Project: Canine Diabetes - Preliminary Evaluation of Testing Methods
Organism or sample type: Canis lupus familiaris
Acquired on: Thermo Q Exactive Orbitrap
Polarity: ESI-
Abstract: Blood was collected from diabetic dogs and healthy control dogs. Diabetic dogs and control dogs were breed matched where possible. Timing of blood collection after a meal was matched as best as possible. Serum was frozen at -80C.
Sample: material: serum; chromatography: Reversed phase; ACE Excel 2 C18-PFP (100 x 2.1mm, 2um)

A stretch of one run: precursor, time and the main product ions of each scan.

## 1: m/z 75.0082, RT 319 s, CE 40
[75.008,100],
[72.993,2],
[63.092,2]

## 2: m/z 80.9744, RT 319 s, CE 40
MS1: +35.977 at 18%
[63.599,100],
[60.301,94]

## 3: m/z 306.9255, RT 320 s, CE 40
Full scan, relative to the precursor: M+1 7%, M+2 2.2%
[144.946,100],
[90.971,30],
[216.931,12]

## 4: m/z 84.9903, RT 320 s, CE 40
[57.993,100],
[73.230,23]

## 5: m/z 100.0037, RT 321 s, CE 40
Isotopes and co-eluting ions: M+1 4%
[72.993,100],
[100.004,14]

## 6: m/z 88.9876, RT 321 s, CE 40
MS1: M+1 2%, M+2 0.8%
[60.992,100],
[88.988,63]

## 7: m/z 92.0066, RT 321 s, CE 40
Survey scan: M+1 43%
[62.997,100],
[65.014,75],
[72.993,49],
[60.992,23],
[57.926,9]

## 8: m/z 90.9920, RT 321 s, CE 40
[62.997,100],
[60.992,96],
[90.992,90],
[61.996,81],
[72.993,21]

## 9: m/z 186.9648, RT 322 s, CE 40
[88.988,100],
[60.992,25],
[132.918,6],
[142.928,5],
[173.090,4],
[140.994,4],
[66.903,4],
[78.959,3]

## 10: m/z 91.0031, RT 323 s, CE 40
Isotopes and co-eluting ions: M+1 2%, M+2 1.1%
[62.997,100],
[60.993,89],
[61.996,32],
[72.993,23]

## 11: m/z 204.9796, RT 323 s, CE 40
[88.988,100],
[61.010,27],
[60.992,23],
[132.995,22],
[116.978,10],
[114.984,7],
[125.873,6],
[161.893,6],
[163.170,5],
[64.950,5]

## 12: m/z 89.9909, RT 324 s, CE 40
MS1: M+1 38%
[60.992,100],
[89.991,5],
[61.996,4]

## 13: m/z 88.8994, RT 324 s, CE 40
[60.992,100]

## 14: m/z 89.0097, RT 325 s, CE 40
[60.992,100]

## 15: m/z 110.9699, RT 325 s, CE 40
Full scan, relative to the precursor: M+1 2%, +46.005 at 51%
[84.603,100],
[55.012,86],
[103.228,85],
[80.287,84],
[80.782,82],
[67.121,81],
[60.353,81],
[54.682,75],
[69.670,74]

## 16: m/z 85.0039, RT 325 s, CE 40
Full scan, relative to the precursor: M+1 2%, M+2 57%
[85.004,100],
[57.993,6],
[67.884,1]

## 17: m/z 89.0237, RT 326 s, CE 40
[60.992,100]

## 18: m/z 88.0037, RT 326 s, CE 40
[60.993,100],
[73.380,6],
[68.161,5],
[58.472,5]

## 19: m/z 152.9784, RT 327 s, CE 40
[96.960,100],
[108.989,27],
[64.998,20],
[79.957,12],
[108.969,5],
[98.984,3],
[122.855,3]

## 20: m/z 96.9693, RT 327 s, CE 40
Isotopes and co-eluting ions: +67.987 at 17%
[78.959,100],
[96.969,15]

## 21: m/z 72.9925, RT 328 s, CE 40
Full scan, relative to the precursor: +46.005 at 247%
[72.993,100],
[55.259,2],
[64.470,2],
[63.004,2],
[61.811,2]

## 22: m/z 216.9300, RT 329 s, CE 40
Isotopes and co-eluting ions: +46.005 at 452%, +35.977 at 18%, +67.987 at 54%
[144.946,100],
[90.971,45],
[92.084,10],
[88.988,10]

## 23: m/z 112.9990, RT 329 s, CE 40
[68.995,100]

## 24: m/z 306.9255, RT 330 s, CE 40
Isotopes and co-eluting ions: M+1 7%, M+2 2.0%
[144.946,100],
[90.971,28],
[216.931,15]

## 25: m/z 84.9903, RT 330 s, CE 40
[57.993,100]

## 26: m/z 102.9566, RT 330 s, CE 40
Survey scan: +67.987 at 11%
[59.013,100],
[56.128,4],
[75.009,4],
[54.446,4],
[50.376,3]

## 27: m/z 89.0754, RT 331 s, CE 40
[60.992,100]

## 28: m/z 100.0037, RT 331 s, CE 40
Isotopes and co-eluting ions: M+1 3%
[72.993,100],
[100.004,13]

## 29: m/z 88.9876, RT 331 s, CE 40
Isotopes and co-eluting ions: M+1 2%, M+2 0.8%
[60.992,100],
[88.988,63]

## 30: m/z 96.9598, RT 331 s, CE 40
[78.959,100],
[96.960,34]

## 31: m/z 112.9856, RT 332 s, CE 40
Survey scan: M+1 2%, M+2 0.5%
[68.995,100],
[112.986,4]

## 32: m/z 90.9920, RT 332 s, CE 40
[60.992,100],
[90.992,82],
[62.997,71],
[61.996,30],
[72.993,11]

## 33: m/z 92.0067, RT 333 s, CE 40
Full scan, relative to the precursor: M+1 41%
[62.997,100],
[65.014,100],
[60.993,36],
[72.993,33],
[87.941,16]

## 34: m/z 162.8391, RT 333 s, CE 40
[162.839,100],
[118.993,36],
[72.993,14]

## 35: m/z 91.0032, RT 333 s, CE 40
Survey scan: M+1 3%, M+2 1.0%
[62.997,100],
[60.992,66],
[61.996,43],
[72.993,23]

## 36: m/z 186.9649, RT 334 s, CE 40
[88.988,100],
[60.993,18],
[132.918,5],
[92.086,4]

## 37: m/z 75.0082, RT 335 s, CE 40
[75.008,100],
[72.993,7],
[52.063,2],
[63.476,2]

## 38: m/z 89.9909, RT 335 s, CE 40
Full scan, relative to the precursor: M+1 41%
[60.992,100],
[89.991,5],
[61.996,4]

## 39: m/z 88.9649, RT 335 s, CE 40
[60.992,100]

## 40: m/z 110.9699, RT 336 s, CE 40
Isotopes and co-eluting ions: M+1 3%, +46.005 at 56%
[110.970,100],
[102.107,82],
[94.502,76],
[68.490,75]

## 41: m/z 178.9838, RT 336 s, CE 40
[88.988,100],
[60.992,27],
[134.968,12],
[59.013,11],
[134.988,8],
[71.013,8],
[90.998,6],
[96.989,2]

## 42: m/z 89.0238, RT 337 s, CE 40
[60.992,100]

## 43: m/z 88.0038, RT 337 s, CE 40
[60.993,100],
[79.539,6],
[68.537,5]

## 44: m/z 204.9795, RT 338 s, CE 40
[88.988,100],
[61.010,33],
[92.085,18],
[60.993,18],
[132.995,14],
[114.984,8],
[116.075,8]

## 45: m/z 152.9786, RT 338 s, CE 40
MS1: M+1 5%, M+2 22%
[108.989,100],
[64.998,63],
[98.984,38],
[96.960,37],
[92.085,24],
[108.969,10],
[62.080,8],
[50.059,8],
[109.018,7]

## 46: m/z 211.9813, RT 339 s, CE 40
[72.993,100],
[121.986,29],
[56.815,26],
[97.903,25],
[110.801,25]

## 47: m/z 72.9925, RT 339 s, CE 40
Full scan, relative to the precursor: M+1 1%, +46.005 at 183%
[72.993,100],
[69.168,2],
[50.422,1]

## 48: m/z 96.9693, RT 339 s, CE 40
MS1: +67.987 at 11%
[78.959,100],
[96.969,17]

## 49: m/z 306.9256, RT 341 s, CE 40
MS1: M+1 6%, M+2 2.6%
[144.946,100],
[90.971,30],
[216.930,13]

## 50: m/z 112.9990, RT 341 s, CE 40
[68.995,100]

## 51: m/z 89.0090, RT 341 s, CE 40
[60.992,100]

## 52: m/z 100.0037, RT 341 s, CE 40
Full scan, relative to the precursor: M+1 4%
[72.993,100],
[100.004,6]

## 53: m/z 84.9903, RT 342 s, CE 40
[57.993,100]

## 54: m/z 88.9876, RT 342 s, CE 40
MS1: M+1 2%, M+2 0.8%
[60.992,100],
[88.988,59]

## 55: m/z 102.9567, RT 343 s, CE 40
[59.013,100],
[74.961,3]

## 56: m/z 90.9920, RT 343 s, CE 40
[62.997,100],
[90.992,86],
[60.992,67],
[72.993,54],
[61.996,51]

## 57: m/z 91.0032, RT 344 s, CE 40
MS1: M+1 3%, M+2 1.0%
[62.997,100],
[60.992,86],
[61.996,20],
[57.917,18]

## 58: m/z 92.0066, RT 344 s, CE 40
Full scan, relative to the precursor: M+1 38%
[65.014,100],
[62.997,28],
[72.993,7],
[60.993,7]

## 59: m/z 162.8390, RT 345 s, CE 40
[162.839,100],
[118.993,39],
[72.992,13],
[100.988,9],
[65.097,7],
[59.013,6]

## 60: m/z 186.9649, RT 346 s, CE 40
[88.988,100],
[60.992,20],
[92.085,8],
[135.112,5],
[105.945,4],
[59.987,4]

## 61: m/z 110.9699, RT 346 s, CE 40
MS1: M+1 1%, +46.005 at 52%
[65.998,100],
[110.970,97],
[78.959,96],
[92.084,90]

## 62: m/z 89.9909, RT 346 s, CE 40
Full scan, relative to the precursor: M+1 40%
[60.992,100],
[89.991,5],
[61.996,4]

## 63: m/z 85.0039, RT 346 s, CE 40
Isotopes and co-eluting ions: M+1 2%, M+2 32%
[85.004,100],
[57.993,5]

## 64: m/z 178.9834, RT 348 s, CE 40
[88.988,100],
[60.993,29],
[134.968,15],
[90.998,12],
[59.013,12],
[134.988,9],
[71.013,7],
[96.989,3],
[90.978,3],
[150.955,2]

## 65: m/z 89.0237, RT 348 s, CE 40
[60.992,100]

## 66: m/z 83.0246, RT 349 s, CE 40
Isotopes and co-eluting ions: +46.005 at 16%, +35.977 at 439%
[83.025,100],
[52.007,1],
[73.355,1],
[62.433,1],
[79.313,1]

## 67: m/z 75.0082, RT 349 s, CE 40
[75.008,100],
[72.993,5],
[59.454,1]

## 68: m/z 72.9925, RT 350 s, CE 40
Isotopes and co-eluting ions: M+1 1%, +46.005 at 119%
[72.993,100]

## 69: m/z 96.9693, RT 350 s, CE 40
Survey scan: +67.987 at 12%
[78.959,100],
[96.969,16]

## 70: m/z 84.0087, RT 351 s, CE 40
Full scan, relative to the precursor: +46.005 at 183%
[57.034,100],
[57.993,37],
[75.093,23]

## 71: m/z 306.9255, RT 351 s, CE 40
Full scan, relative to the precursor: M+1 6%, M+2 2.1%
[144.946,100],
[90.971,27],
[216.931,14]

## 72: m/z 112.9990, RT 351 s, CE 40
[68.995,100]

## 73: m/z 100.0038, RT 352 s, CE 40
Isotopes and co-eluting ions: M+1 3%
[72.993,100],
[100.004,5]

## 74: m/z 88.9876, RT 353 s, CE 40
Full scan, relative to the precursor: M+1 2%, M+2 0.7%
[60.992,100],
[88.988,64]

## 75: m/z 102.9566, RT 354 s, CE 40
[59.013,100],
[57.034,2]

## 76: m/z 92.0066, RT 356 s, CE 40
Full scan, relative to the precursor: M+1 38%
[65.014,100],
[62.997,8],
[72.993,2]

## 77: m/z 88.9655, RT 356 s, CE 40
[60.992,100]

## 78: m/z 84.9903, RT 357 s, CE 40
[57.993,100]

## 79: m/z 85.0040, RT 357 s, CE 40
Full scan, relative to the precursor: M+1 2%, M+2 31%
[85.004,100],
[57.993,6]

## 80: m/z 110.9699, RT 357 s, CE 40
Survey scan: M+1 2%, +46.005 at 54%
[92.084,100],
[110.970,35],
[94.501,26],
[76.288,25],
[58.729,23],
[63.346,23],
[71.861,23]

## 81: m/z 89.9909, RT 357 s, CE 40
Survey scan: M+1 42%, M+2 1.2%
[60.992,100],
[89.991,5],
[61.996,4]

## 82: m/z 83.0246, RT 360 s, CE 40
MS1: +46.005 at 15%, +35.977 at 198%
[83.025,100],
[68.001,3]

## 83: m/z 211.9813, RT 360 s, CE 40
[72.993,100],
[88.988,19],
[92.087,17],
[62.924,9],
[121.987,9],
[65.995,9],
[99.112,8]

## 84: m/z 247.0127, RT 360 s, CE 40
[116.983,100],
[117.056,49],
[71.050,42],
[219.021,35],
[88.988,34],
[170.998,32],
[138.964,32],
[128.012,27],
[75.058,27],
[72.938,25]

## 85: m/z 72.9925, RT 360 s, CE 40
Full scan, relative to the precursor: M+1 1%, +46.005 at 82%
[72.993,100],
[70.080,1],
[52.032,1]

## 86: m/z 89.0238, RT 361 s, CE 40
[60.992,100]

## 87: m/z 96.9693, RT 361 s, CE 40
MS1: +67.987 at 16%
[78.959,100],
[96.969,17]

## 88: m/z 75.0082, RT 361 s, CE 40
[75.008,100],
[72.993,5],
[50.465,1],
[67.502,1],
[50.546,1]

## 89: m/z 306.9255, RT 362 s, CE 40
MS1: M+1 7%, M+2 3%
[144.946,100],
[90.971,35],
[216.931,13]

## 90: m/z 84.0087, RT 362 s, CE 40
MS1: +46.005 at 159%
[57.993,100],
[63.949,67]

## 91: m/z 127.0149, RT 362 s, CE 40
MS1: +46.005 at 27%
[82.946,100],
[92.085,89],
[127.015,70]

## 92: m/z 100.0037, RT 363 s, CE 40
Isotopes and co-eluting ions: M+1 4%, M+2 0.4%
[72.993,100],
[100.004,5]

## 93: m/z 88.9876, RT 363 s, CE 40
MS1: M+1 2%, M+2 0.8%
[60.992,100],
[88.988,61]

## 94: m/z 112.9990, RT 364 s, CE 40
[68.995,100]

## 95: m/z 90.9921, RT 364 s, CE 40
[62.997,100],
[90.992,82],
[60.993,78],
[65.014,34],
[72.993,28],
[61.996,26]

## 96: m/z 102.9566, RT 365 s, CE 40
[59.013,100],
[92.084,3]

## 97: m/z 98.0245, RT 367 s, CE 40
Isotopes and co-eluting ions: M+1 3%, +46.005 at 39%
[78.959,100],
[98.024,18]

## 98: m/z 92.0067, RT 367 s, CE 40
[65.014,100],
[62.997,5]

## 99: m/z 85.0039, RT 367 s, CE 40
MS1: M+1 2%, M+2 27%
[85.004,100],
[57.993,6]

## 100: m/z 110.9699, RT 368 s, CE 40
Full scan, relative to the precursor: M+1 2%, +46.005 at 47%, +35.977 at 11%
[65.998,100],
[110.969,68],
[68.014,67],
[94.007,65],
[92.083,53],
[82.895,50]
